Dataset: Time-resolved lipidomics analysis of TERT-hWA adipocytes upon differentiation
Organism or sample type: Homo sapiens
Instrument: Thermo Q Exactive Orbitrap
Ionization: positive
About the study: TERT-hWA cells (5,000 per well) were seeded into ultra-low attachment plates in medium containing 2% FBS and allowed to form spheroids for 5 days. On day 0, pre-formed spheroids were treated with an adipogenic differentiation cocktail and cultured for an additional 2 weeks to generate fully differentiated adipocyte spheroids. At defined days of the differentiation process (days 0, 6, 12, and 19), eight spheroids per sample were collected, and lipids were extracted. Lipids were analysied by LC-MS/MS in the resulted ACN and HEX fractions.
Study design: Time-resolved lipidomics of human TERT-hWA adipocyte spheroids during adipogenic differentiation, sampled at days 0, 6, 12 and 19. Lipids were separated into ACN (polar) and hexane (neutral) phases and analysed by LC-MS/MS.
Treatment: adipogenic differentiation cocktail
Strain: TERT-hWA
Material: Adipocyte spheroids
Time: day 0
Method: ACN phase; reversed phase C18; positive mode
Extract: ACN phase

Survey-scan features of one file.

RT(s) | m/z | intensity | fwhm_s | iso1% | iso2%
25 | 634.8024 | 1.7e4 | 27 | - | -
25 | 285.2426 | 1.1e4 | 19 | - | -
25 | 257.0997 | 1.1e4 | 29 | - | -
25 | 312.8887 | 1.0e4 | 30 | - | -
27 | 366.2641 | 1.3e4 | 16 | - | -
27 | 659.5134 | 1.1e4 | 19 | - | -
33 | 308.8476 | 1.3e4 | 13 | - | -
33 | 306.2282 | 1.2e4 | 21 | - | -
33 | 416.8646 | 1.1e4 | 16 | - | -
35 | 313.2738 | 1.2e4 | 35 | - | -
35 | 290.2845 | 1.1e4 | 16 | - | -
48 | 314.1815 | 1.2e5 | 16 | - | -
48 | 254.1602 | 8.0e4 | 21 | - | -
48 | 313.2352 | 6.4e4 | 29 | - | -
51 | 307.1519 | 1.6e5 | 8 | - | -
51 | 271.1154 | 1.6e5 | 13 | - | -
51 | 275.1262 | 1.5e5 | 13 | - | -
51 | 328.2332 | 1.4e5 | 8 | - | -
51 | 267.1206 | 1.4e5 | 19 | - | -
51 | 286.1260 | 1.4e5 | 8 | - | -
51 | 258.1105 | 1.3e5 | 13 | - | -
51 | 386.2390 | 1.3e5 | 13 | - | -
51 | 430.2653 | 1.1e5 | 13 | - | -
51 | 300.1821 | 1.0e5 | 13 | - | -
51 | 268.1757 | 9.7e4 | 13 | - | -
51 | 285.1309 | 9.3e4 | 16 | - | -
51 | 355.2817 | 6.3e4 | 16 | - | -
54 | 365.3012 | 1.6e5 | 24 | - | -
54 | 297.1675 | 1.4e5 | 11 | - | -
54 | 296.2433 | 1.2e5 | 19 | - | -
54 | 264.1808 | 1.2e5 | 16 | - | -
54 | 323.1825 | 9.4e4 | 11 | - | -
54 | 327.1782 | 8.8e4 | 16 | - | -
54 | 284.9613 | 8.4e4 | 16 | - | -
54 | 295.1887 | 7.9e4 | 30 | - | -
54 | 311.2559 | 7.8e4 | 38 | - | -
54 | 260.1861 | 6.9e4 | 16 | - | -
54 | 335.1832 | 6.6e4 | 14 | - | -
54 | 290.2327 | 6.5e4 | 11 | - | -
54 | 261.1462 | 6.3e4 | 11 | - | -
54 | 303.1577 | 5.7e4 | 11 | - | -
54 | 260.1494 | 4.8e4 | 19 | - | -
57 | 257.1725 | 1.3e5 | 8 | - | -
57 | 281.1729 | 1.3e5 | 27 | - | -
57 | 351.2145 | 9.7e4 | 11 | - | -
57 | 337.1990 | 9.4e4 | 19 | - | -
59 | 270.2064 | 9.5e4 | 13 | - | -
59 | 275.1622 | 9.4e4 | 11 | - | -
59 | 284.1857 | 9.2e4 | 14 | - | -
59 | 309.2044 | 8.9e4 | 46 | - | -
59 | 298.2377 | 8.8e4 | 30 | - | -
62 | 253.1799 | 1.2e5 | 35 | - | -
62 | 255.1956 | 9.3e4 | 24 | - | -
62 | 321.2041 | 8.5e4 | 16 | - | -
62 | 256.1908 | 7.2e4 | 22 | - | -
62 | 307.1882 | 6.0e4 | 11 | - | -
62 | 284.2221 | 5.6e4 | 16 | - | -
62 | 319.2259 | 5.0e4 | 41 | - | -
62 | 311.2208 | 4.2e4 | 38 | - | -
65 | 322.2582 | 1.6e5 | 11 | - | -
65 | 258.2066 | 1.4e5 | 16 | - | -
65 | 573.4086 | 1.3e5 | 11 | - | -
65 | 851.3976 | 1.1e5 | 13 | - | -
65 | 277.1420 | 1.1e5 | 22 | - | -
65 | 272.2222 | 9.9e4 | 19 | - | -
65 | 529.3273 | 7.9e4 | 11 | - | -
65 | 302.2328 | 7.4e4 | 24 | - | -
65 | 276.1193 | 6.1e4 | 575 | - | -
65 | 377.2094 | 5.5e4 | 13 | - | -
65 | 330.2276 | 4.5e4 | 30 | - | -
65 | 320.2217 | 3.5e4 | 16 | - | -
65 | 303.1942 | 3.3e4 | 27 | - | -
67 | 473.2650 | 1.5e5 | 11 | - | -
67 | 311.1847 | 1.5e5 | 14 | - | -
67 | 539.3850 | 1.4e5 | 14 | - | -
67 | 395.3565 | 7.7e4 | 11 | - | -
67 | 400.7494 | 7.5e4 | 14 | - | -
67 | 358.2213 | 6.7e4 | 11 | - | -
67 | 265.1792 | 6.2e4 | 24 | - | -
67 | 312.2172 | 5.5e4 | 35 | - | -
67 | 332.2432 | 4.7e4 | 33 | - | -
67 | 291.1947 | 4.5e4 | 24 | - | -
70 | 558.4030 | 1.4e5 | 8 | - | -
70 | 340.7936 | 1.4e5 | 16 | - | -
70 | 282.8349 | 8.9e4 | 38 | - | -
70 | 286.2014 | 7.5e4 | 24 | - | -
70 | 316.2483 | 7.3e4 | 33 | - | -
70 | 398.7524 | 7.2e4 | 22 | - | -
70 | 322.2225 | 6.6e4 | 30 | - | -
70 | 310.2373 | 4.1e4 | 46 | - | -
73 | 303.2319 | 1.6e5 | 14 | - | -
73 | 356.2796 | 1.6e5 | 19 | - | -
73 | 314.2327 | 1.4e5 | 19 | - | -
73 | 342.2274 | 1.0e5 | 8 | - | -
73 | 456.7115 | 8.2e4 | 19 | - | -
73 | 269.1745 | 7.0e4 | 43 | - | -
73 | 340.2486 | 5.9e4 | 35 | - | -
73 | 307.2268 | 5.3e4 | 19 | - | -
73 | 400.2700 | 4.9e4 | 19 | - | -
73 | 406.7842 | 4.6e4 | 30 | - | -
